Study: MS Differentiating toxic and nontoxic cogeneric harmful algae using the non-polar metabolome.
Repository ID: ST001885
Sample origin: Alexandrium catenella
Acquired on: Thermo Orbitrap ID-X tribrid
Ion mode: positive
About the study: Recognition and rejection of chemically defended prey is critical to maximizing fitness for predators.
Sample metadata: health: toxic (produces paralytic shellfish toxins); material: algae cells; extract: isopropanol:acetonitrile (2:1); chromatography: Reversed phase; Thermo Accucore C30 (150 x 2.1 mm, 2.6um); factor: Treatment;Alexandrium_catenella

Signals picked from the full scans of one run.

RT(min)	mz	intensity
7.08	772.645	5.6e5
7.08	972.772	5.6e5
7.08	889.769	5.3e5
7.08	960.765	5.0e5
7.08	954.813	4.8e5
7.08	888.764	4.5e5
7.08	942.703	4.1e5
7.09	1155.327	2.4e6
7.09	810.661	1.1e6
7.09	920.770	1.1e6
7.09	958.807	8.8e5
7.09	841.632	7.4e5
7.09	804.672	6.9e5
7.09	1169.342	6.8e5
7.09	536.577	6.6e5
7.09	1232.886	6.1e5
7.09	1002.776	4.8e5
7.10	965.800	8.8e5
7.10	913.690	8.7e5
7.10	943.737	7.0e5
7.10	972.823	6.7e5
7.10	1028.792	6.2e5
7.10	1157.348	5.3e5
7.10	998.787	5.3e5
7.10	1006.807	4.8e5
7.10	914.760	4.0e5
7.11	990.797	1.8e6
7.11	760.645	6.1e5
7.11	734.630	5.3e5
7.11	887.674	4.8e5
7.11	930.776	4.8e5
7.12	1008.802	3.1e6
7.12	1082.817	2.7e6
7.12	1096.833	2.2e6
7.12	943.679	2.1e6
7.12	1017.694	2.1e6
7.12	1022.816	1.8e6
7.12	642.603	1.7e6
7.12	966.755	1.5e6
7.12	492.405	1.4e6
7.12	1040.770	1.3e6
7.12	886.749	1.3e6
7.12	909.716	8.1e5
7.12	964.854	8.1e5
7.12	1080.823	7.6e5
7.12	832.739	5.0e5
7.12	1039.750	4.6e5
7.12	647.559	4.3e5
7.12	883.700	4.1e5
7.13	904.760	3.3e6
7.13	885.716	3.1e6
7.13	859.700	2.4e6
7.13	1058.817	2.4e6
7.13	950.838	1.9e6
7.13	993.694	1.5e6
7.13	908.791	1.4e6
7.13	878.745	1.4e6
7.13	924.823	1.4e6
7.13	1073.836	1.1e6
7.13	1017.773	9.8e5
7.13	1374.936	9.3e5
7.13	762.661	8.5e5
7.13	930.718	6.2e5
7.13	1394.125	6.1e5
7.13	917.663	4.1e5
7.14	1018.864	1.3e6
7.14	982.786	7.1e5
7.14	1032.880	6.5e5
7.14	1341.079	5.5e5
7.14	1342.082	8.1e5
7.14	924.708	7.0e5
7.14	834.719	6.4e5
7.15	942.755	4.3e6
7.15	913.711	4.3e6
7.15	1182.948	1.5e6
7.15	884.734	1.4e6
7.15	928.739	1.4e6
7.15	1859.406	9.2e5
7.15	1833.392	9.1e5
7.15	1393.121	8.3e5
7.15	1808.385	7.6e5
7.15	1723.402	6.8e5
7.15	1781.365	6.2e5
7.16	864.689	2.2e6
7.16	798.661	2.2e6
7.16	173.448	2.2e6
7.16	1782.369	1.4e6
7.16	912.765	1.1e6
7.16	1299.032	9.8e5
7.16	1750.421	9.2e5
7.16	914.173	4.4e5
7.17	1734.289	2.5e6
7.17	848.677	2.0e6
7.17	595.472	1.5e6
7.17	982.749	1.5e6
7.17	942.775	1.1e6
7.17	569.457	1.1e6
7.17	1708.275	9.5e5
7.17	908.624	6.1e5
7.17	1799.425	6.1e5
